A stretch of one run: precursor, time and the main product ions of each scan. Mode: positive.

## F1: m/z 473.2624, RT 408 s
    pic 59.0624 / 136
    pic 88.1103 / 12
    pic 301.1370 / 52
    pic 303.1443 / 22
    pic 316.1969 / 19
    pic 412.8926 / 13
    pic 413.2627 / 394
    pic 414.2761 / 13
    pic 415.2727 / 43
    pic 473.2687 / 999

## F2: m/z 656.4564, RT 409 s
    pic 252.9806 / 81
    pic 281.0138 / 144
    pic 309.0460 / 447
    pic 327.0547 / 75
    pic 337.0781 / 64
    pic 383.2747 / 86
    pic 411.3182 / 122
    pic 439.3376 / 85
    pic 467.3718 / 71
    pic 579.3301 / 111
    pic 579.3489 / 74
    pic 591.3766 / 641
    pic 621.4153 / 266
    pic 621.4516 / 68
    pic 621.5511 / 68
    pic 639.4111 / 86
    pic 639.4408 / 122
    pic 656.4559 / 999

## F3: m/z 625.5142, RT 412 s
    pic 59.0629 / 135
    pic 88.1100 / 11
    pic 301.1437 / 16
    pic 347.2189 / 9
    pic 440.2136 / 25
    pic 495.2606 / 62
    pic 496.2578 / 85
    pic 496.2914 / 11
    pic 551.3098 / 28
    pic 552.3281 / 84
    pic 565.2863 / 22
    pic 571.4642 / 23
    pic 590.4601 / 11
    pic 608.3885 / 280
    pic 608.4987 / 29
    pic 608.5596 / 17
    pic 625.5186 / 999

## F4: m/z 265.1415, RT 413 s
    pic 121.0266 / 39
    pic 149.0221 / 999
    pic 205.0846 / 99
    pic 265.1426 / 121

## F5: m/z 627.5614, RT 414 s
    pic 59.0622 / 107
    pic 225.1537 / 10
    pic 237.0960 / 10
    pic 295.2257 / 40
    pic 301.1395 / 20
    pic 301.1530 / 9
    pic 309.2388 / 21
    pic 310.2367 / 65
    pic 327.2548 / 33
    pic 328.2630 / 38
    pic 413.2624 / 58
    pic 515.2148 / 15
    pic 571.2735 / 24
    pic 571.2877 / 31
    pic 592.5060 / 29
    pic 610.4918 / 15
    pic 610.5200 / 118
    pic 627.5654 / 999

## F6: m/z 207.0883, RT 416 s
    pic 65.9261 / 91
    pic 80.9509 / 177
    pic 104.9989 / 201
    pic 105.0249 / 115
    pic 117.0587 / 61
    pic 121.9745 / 62
    pic 147.0756 / 68
    pic 148.0717 / 68
    pic 148.1126 / 68
    pic 151.0291 / 999
    pic 164.0807 / 144
    pic 165.9626 / 795
    pic 172.1089 / 37
    pic 191.0044 / 39

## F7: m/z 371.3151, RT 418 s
    pic 59.0618 / 953
    pic 83.0500 / 75
    pic 88.1141 / 155
    pic 101.0627 / 155
    pic 102.1277 / 67
    pic 111.0430 / 372
    pic 129.0533 / 730
    pic 147.0648 / 254
    pic 166.9469 / 142
    pic 241.1776 / 163
    pic 259.1914 / 222
    pic 259.2150 / 80
    pic 268.9744 / 136
    pic 268.9890 / 136
    pic 371.3129 / 999

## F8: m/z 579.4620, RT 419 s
    pic 301.1403 / 999

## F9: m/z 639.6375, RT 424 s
    pic 88.1128 / 358
    pic 264.2662 / 60
    pic 516.5123 / 15
    pic 534.5248 / 198
    pic 552.5358 / 82
    pic 639.6383 / 999

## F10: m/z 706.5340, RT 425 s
    pic 565.5154 / 847
    pic 575.5213 / 55
    pic 671.4023 / 76
    pic 706.5364 / 999

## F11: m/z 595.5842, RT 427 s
    pic 59.0618 / 132
    pic 263.2351 / 42
    pic 264.2658 / 234
    pic 265.2610 / 53
    pic 265.2750 / 91
    pic 281.2416 / 42
    pic 313.2717 / 67
    pic 317.1169 / 132
    pic 517.5269 / 53
    pic 535.5197 / 173
    pic 535.5378 / 75
    pic 537.5340 / 60
    pic 577.4911 / 41
    pic 577.5291 / 426
    pic 578.4438 / 75
    pic 578.5252 / 265
    pic 578.5482 / 116
    pic 595.5862 / 999

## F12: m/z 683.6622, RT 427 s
    pic 132.1166 / 36
    pic 132.1381 / 999
    pic 579.5477 / 46
    pic 601.4474 / 35
    pic 666.4661 / 52
    pic 683.6589 / 728

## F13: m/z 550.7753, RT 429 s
    pic 59.0614 / 67
    pic 133.0952 / 34
    pic 252.2755 / 324
    pic 264.2636 / 237
    pic 515.4377 / 66
    pic 533.4454 / 269
    pic 533.4879 / 135
    pic 534.5007 / 337
    pic 534.5281 / 999

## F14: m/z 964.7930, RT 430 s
    pic 413.2662 / 178
    pic 574.5156 / 999
    pic 964.7932 / 654

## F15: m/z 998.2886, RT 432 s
    pic 221.0854 / 8
    pic 223.0648 / 10
    pic 266.9984 / 11
    pic 281.0515 / 36
    pic 297.0841 / 9
    pic 341.0188 / 39
    pic 355.0699 / 125
    pic 371.1008 / 152
    pic 415.0367 / 8
    pic 429.0870 / 105
    pic 445.1207 / 100
    pic 503.1077 / 59
    pic 519.1370 / 23
    pic 593.1594 / 6
    pic 725.1644 / 6
    pic 963.2530 / 106
    pic 998.2873 / 999

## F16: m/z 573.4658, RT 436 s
    pic 59.0627 / 126
    pic 384.3264 / 125
    pic 412.3514 / 43
    pic 573.4641 / 999

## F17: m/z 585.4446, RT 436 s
    pic 585.2953 / 52
    pic 585.3550 / 39
    pic 585.4118 / 128
    pic 585.4481 / 999
    pic 585.4824 / 368

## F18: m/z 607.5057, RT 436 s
    pic 59.0625 / 286
    pic 607.5123 / 999

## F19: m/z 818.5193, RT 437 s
    pic 445.1992 / 38
    pic 715.4562 / 176
    pic 758.4994 / 999
    pic 818.5214 / 394

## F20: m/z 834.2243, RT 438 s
    pic 223.0621 / 34
    pic 266.9936 / 25
    pic 281.0516 / 64
    pic 297.0925 / 8
    pic 341.0182 / 56
    pic 355.0716 / 230
    pic 371.0999 / 257
    pic 429.0850 / 89
    pic 445.1187 / 103
    pic 731.4470 / 10
    pic 774.4670 / 10
    pic 774.5021 / 14
    pic 834.2180 / 999

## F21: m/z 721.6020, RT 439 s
    pic 579.5332 / 145
    pic 580.5363 / 999

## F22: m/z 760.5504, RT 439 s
    pic 184.0733 / 31
    pic 445.2092 / 37
    pic 492.3426 / 67
    pic 579.5306 / 209
    pic 603.8998 / 24
    pic 625.4293 / 21
    pic 628.2663 / 36
    pic 671.3066 / 9
    pic 671.3303 / 20
    pic 715.4474 / 36
    pic 717.4669 / 15
    pic 739.0257 / 16
    pic 739.0466 / 15
    pic 758.1362 / 7
    pic 758.4957 / 22
    pic 760.5432 / 999

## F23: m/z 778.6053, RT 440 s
    pic 579.5317 / 482
    pic 720.5560 / 302
    pic 743.6167 / 29
    pic 762.5927 / 19
    pic 778.6064 / 999

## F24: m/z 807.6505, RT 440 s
    pic 579.5336 / 986
    pic 580.5291 / 63
    pic 720.5529 / 803
    pic 763.5979 / 52
    pic 807.6589 / 999

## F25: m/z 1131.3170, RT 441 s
    pic 184.0762 / 32
    pic 454.1984 / 15
    pic 742.5353 / 101
    pic 758.5132 / 13
    pic 762.6034 / 409
    pic 784.5807 / 54
    pic 785.5957 / 26
    pic 1050.7520 / 15
    pic 1131.3162 / 999

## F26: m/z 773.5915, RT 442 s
    pic 184.0724 / 116
    pic 601.5142 / 59
    pic 725.5072 / 112
    pic 762.5972 / 999
    pic 773.5943 / 245

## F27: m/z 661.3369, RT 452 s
    pic 301.1314 / 749
    pic 301.1493 / 999

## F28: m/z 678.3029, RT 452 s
    pic 439.2099 / 176
    pic 495.2679 / 999
    pic 551.3275 / 593
    pic 580.5045 / 135
    pic 580.5301 / 527
    pic 580.5619 / 609
    pic 607.3899 / 415
    pic 663.4363 / 217

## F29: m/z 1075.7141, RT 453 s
    pic 413.2655 / 144
    pic 685.4350 / 999
    pic 1075.7107 / 999

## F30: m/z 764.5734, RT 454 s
    pic 101.1085 / 7
    pic 102.1283 / 203
    pic 184.0724 / 54
    pic 185.0738 / 14
    pic 495.2659 / 21
    pic 551.3265 / 36
    pic 579.5346 / 217
    pic 607.3864 / 63
    pic 663.4522 / 204
    pic 762.1357 / 10
    pic 764.5746 / 999

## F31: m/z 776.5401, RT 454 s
    pic 184.0734 / 228
    pic 495.2681 / 185
    pic 551.3242 / 134
    pic 607.3901 / 396
    pic 663.4522 / 999
    pic 716.4643 / 261

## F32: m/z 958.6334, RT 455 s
    pic 551.3302 / 37
    pic 607.3919 / 112
    pic 663.4520 / 999
    pic 680.4800 / 364
    pic 958.6351 / 89

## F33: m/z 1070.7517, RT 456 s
    pic 607.3891 / 71
    pic 663.4535 / 999
    pic 680.4788 / 250
    pic 1070.7563 / 143

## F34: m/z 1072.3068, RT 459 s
    pic 221.0838 / 7
    pic 223.0634 / 6
    pic 266.9993 / 10
    pic 281.0509 / 28
    pic 297.0816 / 7
    pic 341.0186 / 29
    pic 355.0700 / 115
    pic 371.1013 / 114
    pic 415.0358 / 6
    pic 429.0888 / 80
    pic 445.1198 / 82
    pic 503.1069 / 40
    pic 519.1379 / 16
    pic 577.1259 / 12
    pic 664.4557 / 8
    pic 1021.2389 / 8
    pic 1037.2712 / 100
    pic 1072.3071 / 999

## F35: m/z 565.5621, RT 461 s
    pic 281.2948 / 56
    pic 282.2784 / 145
    pic 299.3047 / 61
    pic 309.3259 / 64
    pic 310.3104 / 160
    pic 327.3368 / 67
    pic 547.5590 / 13
    pic 565.5652 / 999

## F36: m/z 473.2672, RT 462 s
    pic 59.0643 / 126
    pic 195.0627 / 35
    pic 413.0385 / 34
    pic 413.2668 / 395
    pic 413.2881 / 17
    pic 473.2698 / 999

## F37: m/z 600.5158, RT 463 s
    pic 183.1713 / 45
    pic 295.2262 / 34
    pic 309.2849 / 26
    pic 327.2564 / 38
    pic 355.2850 / 61
    pic 383.3130 / 624
    pic 411.3521 / 69
    pic 415.2636 / 32
    pic 439.3778 / 484
    pic 467.4079 / 105
    pic 583.4582 / 19
    pic 583.4958 / 44
    pic 600.5166 / 999

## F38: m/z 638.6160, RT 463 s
    pic 59.0630 / 253
    pic 264.2575 / 73
    pic 283.2541 / 147
    pic 283.2694 / 171
    pic 339.3140 / 167
    pic 603.5142 / 999

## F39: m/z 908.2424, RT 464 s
    pic 223.0649 / 36
    pic 266.9969 / 16
    pic 281.0504 / 61
    pic 297.0876 / 25
    pic 299.0680 / 12
    pic 341.0158 / 59
    pic 355.0718 / 186
    pic 371.1017 / 217
    pic 415.0422 / 11
    pic 429.0876 / 90
    pic 445.1127 / 107
    pic 503.1198 / 28
    pic 519.1225 / 18
    pic 519.1568 / 14
    pic 521.1226 / 20
    pic 593.1381 / 8
    pic 813.3647 / 25
    pic 908.2404 / 999

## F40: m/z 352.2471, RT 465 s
    pic 74.0978 / 999
    pic 352.2499 / 653

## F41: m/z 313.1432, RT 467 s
    pic 91.0549 / 728
    pic 149.0220 / 999
    pic 205.0828 / 306
    pic 271.9572 / 122
    pic 313.1429 / 813

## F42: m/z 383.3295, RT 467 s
    pic 81.0705 / 12
    pic 279.0107 / 14
    pic 301.1394 / 379
    pic 383.3284 / 999

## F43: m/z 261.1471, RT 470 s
    pic 98.9731 / 999
    pic 140.0068 / 679
    pic 141.0005 / 341
    pic 158.9915 / 241
    pic 159.0262 / 723
    pic 159.9996 / 363
    pic 160.0335 / 121

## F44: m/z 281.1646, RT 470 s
    pic 122.0331 / 30
    pic 149.0235 / 503
    pic 150.0268 / 681
    pic 151.0275 / 999
    pic 205.0890 / 46
    pic 206.0894 / 94
    pic 207.0904 / 185
    pic 281.1661 / 244

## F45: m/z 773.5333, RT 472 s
    pic 111.0914 / 291
    pic 301.1363 / 17
    pic 383.3185 / 11
    pic 413.2735 / 76
    pic 503.1431 / 22
    pic 610.5743 / 14
    pic 699.6759 / 10
    pic 773.5366 / 999

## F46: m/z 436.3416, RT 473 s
    pic 71.0851 / 13
    pic 88.1143 / 42
    pic 149.0230 / 239
    pic 167.0301 / 78
    pic 217.0641 / 105
    pic 261.0453 / 53
    pic 261.1478 / 34
    pic 279.0571 / 26
    pic 279.1630 / 29
    pic 354.3715 / 49
    pic 354.3902 / 29
    pic 377.1223 / 305
    pic 391.2846 / 394
    pic 401.2937 / 21
    pic 419.2577 / 21
    pic 419.3224 / 227
    pic 419.3573 / 53
    pic 436.3386 / 999

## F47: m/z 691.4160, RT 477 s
    pic 301.1410 / 319
    pic 413.2672 / 999
    pic 691.4158 / 330

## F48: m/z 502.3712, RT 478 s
    pic 88.1148 / 20
    pic 133.0807 / 40
    pic 165.0882 / 34
    pic 177.1159 / 22
    pic 209.1142 / 21
    pic 235.1223 / 20
    pic 247.1950 / 16
    pic 271.1526 / 22
    pic 291.2355 / 66
    pic 335.2583 / 18
    pic 359.2039 / 234
    pic 485.3509 / 486
    pic 485.4310 / 15
    pic 502.3705 / 999

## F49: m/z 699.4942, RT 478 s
    pic 120.9672 / 7
    pic 253.2551 / 8
    pic 425.3268 / 10
    pic 426.3394 / 8
    pic 552.5164 / 15
    pic 579.5359 / 159
    pic 601.5156 / 213
    pic 699.4930 / 999

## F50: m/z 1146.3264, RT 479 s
    pic 221.0842 / 7
    pic 266.9963 / 7
    pic 281.0502 / 26
    pic 297.0823 / 8
    pic 341.0175 / 23
    pic 355.0698 / 104
    pic 371.1014 / 105
    pic 415.0376 / 6
    pic 429.0851 / 98
    pic 445.1174 / 85
    pic 503.1098 / 28
    pic 519.1418 / 19
    pic 577.1265 / 6
    pic 815.2434 / 5
    pic 889.2299 / 7
    pic 1111.2939 / 111
    pic 1146.3281 / 999

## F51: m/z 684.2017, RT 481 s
    pic 147.0649 / 10
    pic 207.0316 / 17
    pic 221.0843 / 43
    pic 266.9995 / 14
    pic 281.0512 / 25
    pic 295.1017 / 11
    pic 341.0171 / 133
    pic 355.0705 / 101
    pic 400.9867 / 15
    pic 429.0892 / 245
    pic 489.0568 / 9
    pic 684.2033 / 999

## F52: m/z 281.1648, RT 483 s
    pic 121.0292 / 33
    pic 149.0227 / 544
    pic 150.0260 / 841
    pic 151.0275 / 999
    pic 205.0819 / 38
    pic 206.0894 / 92
    pic 207.0900 / 207
    pic 281.1651 / 332

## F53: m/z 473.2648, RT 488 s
    pic 59.0632 / 132
    pic 88.1127 / 10
    pic 211.0962 / 15
    pic 301.1402 / 90
    pic 301.1612 / 11
    pic 348.9301 / 23
    pic 376.8045 / 18
    pic 378.9048 / 12
    pic 394.8563 / 19
    pic 413.2658 / 286
    pic 414.2752 / 53
    pic 415.2640 / 13
    pic 415.2870 / 45
    pic 456.3861 / 13
    pic 473.2643 / 999

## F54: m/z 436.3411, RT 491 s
    pic 71.0910 / 42
    pic 88.1152 / 40
    pic 113.1366 / 33
    pic 149.0219 / 348
    pic 149.0351 / 68
    pic 217.0586 / 63
    pic 261.0478 / 83
    pic 261.1607 / 30
    pic 279.1635 / 31
    pic 363.1980 / 35
    pic 377.1121 / 114
    pic 377.1266 / 191
    pic 377.1554 / 36
    pic 391.2836 / 353
    pic 391.3090 / 51
    pic 395.1475 / 49
    pic 419.3170 / 63
    pic 436.3410 / 999

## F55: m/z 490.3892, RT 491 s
    pic 88.1109 / 33
    pic 88.1186 / 21
    pic 100.1110 / 397
    pic 302.1663 / 26
    pic 313.2765 / 13
    pic 391.2726 / 44
    pic 455.3405 / 64
    pic 473.2604 / 98
    pic 473.3448 / 33
    pic 490.3840 / 999

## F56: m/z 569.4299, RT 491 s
    pic 468.1618 / 276
    pic 509.1897 / 384
    pic 551.5070 / 999
    pic 552.3219 / 100

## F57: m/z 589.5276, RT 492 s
    pic 59.0624 / 349
    pic 301.1282 / 14
    pic 589.5322 / 999

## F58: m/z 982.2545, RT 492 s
    pic 207.0307 / 7
    pic 266.9993 / 9
    pic 267.0100 / 6
    pic 281.0498 / 25
    pic 297.0784 / 10
    pic 341.0164 / 27
    pic 355.0697 / 111
    pic 371.1017 / 125
    pic 429.0871 / 50
    pic 445.1191 / 91
    pic 503.1023 / 8
    pic 503.1215 / 10
    pic 519.1402 / 20
    pic 521.1063 / 6
    pic 982.2540 / 999

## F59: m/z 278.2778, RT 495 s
    pic 98.9757 / 172
    pic 107.0695 / 55
    pic 149.0232 / 999
    pic 158.0111 / 669
    pic 169.0869 / 41
    pic 205.0847 / 530
    pic 218.0335 / 40
    pic 218.0390 / 31
    pic 218.0692 / 69
    pic 218.0799 / 72
    pic 218.1273 / 36
    pic 243.0948 / 38
    pic 243.1312 / 33
    pic 261.1336 / 59
    pic 261.1803 / 49
    pic 261.2386 / 140

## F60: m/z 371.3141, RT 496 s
    pic 59.0614 / 366
    pic 88.1085 / 58
    pic 101.0622 / 150
    pic 111.0463 / 132
    pic 129.0547 / 392
    pic 147.0670 / 146
    pic 259.1924 / 226
    pic 266.9924 / 144
    pic 268.9780 / 346
    pic 281.0529 / 44
    pic 310.9516 / 136
    pic 353.2597 / 116
    pic 354.3456 / 99
    pic 354.3602 / 50
    pic 354.3809 / 149
    pic 355.2096 / 83
    pic 356.2211 / 66
    pic 371.3150 / 999

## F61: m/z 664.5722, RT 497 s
    pic 383.1443 / 34
    pic 439.2008 / 79
    pic 440.2044 / 149
    pic 495.2668 / 265
    pic 496.2702 / 590
    pic 551.3283 / 161
    pic 552.3312 / 701
    pic 607.3895 / 122
    pic 608.3940 / 999
    pic 629.5353 / 191
    pic 647.5414 / 89
    pic 664.5658 / 173

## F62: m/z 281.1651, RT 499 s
    pic 121.0276 / 31
    pic 149.0226 / 555
    pic 150.0260 / 787
    pic 151.0278 / 999
    pic 205.0862 / 45
    pic 206.0889 / 99
    pic 207.0905 / 211
    pic 281.1633 / 312

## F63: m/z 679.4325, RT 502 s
    pic 399.1206 / 45
    pic 455.1700 / 123
    pic 511.2439 / 999
    pic 567.3047 / 541
    pic 581.5381 / 241
    pic 619.1656 / 39
    pic 623.3668 / 620
    pic 661.4551 / 52
    pic 662.4445 / 130
    pic 662.4706 / 35
    pic 663.4459 / 39
    pic 663.4574 / 33

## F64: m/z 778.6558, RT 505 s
    pic 221.0462 / 129
    pic 237.0433 / 42
    pic 461.2920 / 53
    pic 473.3276 / 232
    pic 489.3246 / 38
    pic 491.3379 / 42
    pic 579.5353 / 45
    pic 725.6097 / 70
    pic 743.6210 / 965
    pic 761.6263 / 159
    pic 778.6558 / 999

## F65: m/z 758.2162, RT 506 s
    pic 147.0647 / 10
    pic 207.0306 / 9
    pic 221.0824 / 23
    pic 281.0505 / 120
    pic 295.1026 / 6
    pic 326.9630 / 6
    pic 341.0176 / 49
    pic 355.0700 / 40
    pic 415.0330 / 36
    pic 429.0881 / 63
    pic 474.9981 / 5
    pic 503.1072 / 101
    pic 758.2184 / 999

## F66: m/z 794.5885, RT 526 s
    pic 132.1376 / 279
    pic 467.3713 / 9
    pic 493.3894 / 39
    pic 495.4017 / 30
    pic 521.4202 / 21
    pic 605.5459 / 26
    pic 609.5612 / 9
    pic 699.2653 / 30
    pic 706.4954 / 9
    pic 734.2828 / 10
    pic 758.4745 / 9
    pic 794.5870 / 999

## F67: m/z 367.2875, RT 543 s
    pic 88.1130 / 999
    pic 89.1161 / 359
    pic 322.3106 / 31

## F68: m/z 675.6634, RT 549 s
    pic 360.3526 / 212
    pic 640.6284 / 999
    pic 675.6662 / 116

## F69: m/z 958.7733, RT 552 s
    pic 301.1411 / 258
    pic 680.6205 / 999
    pic 958.7725 / 355

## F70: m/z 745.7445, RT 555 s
    pic 88.0769 / 200
    pic 88.1122 / 999
    pic 641.6311 / 112
    pic 679.6126 / 91
    pic 680.6005 / 36
    pic 680.6252 / 72
    pic 685.4185 / 66
    pic 685.6286 / 138
    pic 710.5474 / 40
    pic 743.3302 / 34

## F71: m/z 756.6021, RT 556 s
    pic 337.2418 / 133
    pic 397.2950 / 14
    pic 696.5855 / 250
    pic 756.6065 / 999

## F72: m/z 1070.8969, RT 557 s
    pic 413.2651 / 747
    pic 663.4550 / 54
    pic 680.6198 / 843
    pic 1070.8975 / 999

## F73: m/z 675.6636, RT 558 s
    pic 360.3524 / 144
    pic 640.6287 / 999
    pic 675.6636 / 133

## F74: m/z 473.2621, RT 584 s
    pic 59.0630 / 116
    pic 88.1130 / 22
    pic 301.1421 / 39
    pic 352.8649 / 19
    pic 357.1415 / 55
    pic 368.9806 / 15
    pic 377.1246 / 15
    pic 378.9132 / 15
    pic 412.9055 / 14
    pic 413.2637 / 332
    pic 414.2610 / 39
    pic 414.2837 / 28
    pic 415.2768 / 30
    pic 473.2661 / 999

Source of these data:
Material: lipid standards
Run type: standard
Method: positive mode
Study: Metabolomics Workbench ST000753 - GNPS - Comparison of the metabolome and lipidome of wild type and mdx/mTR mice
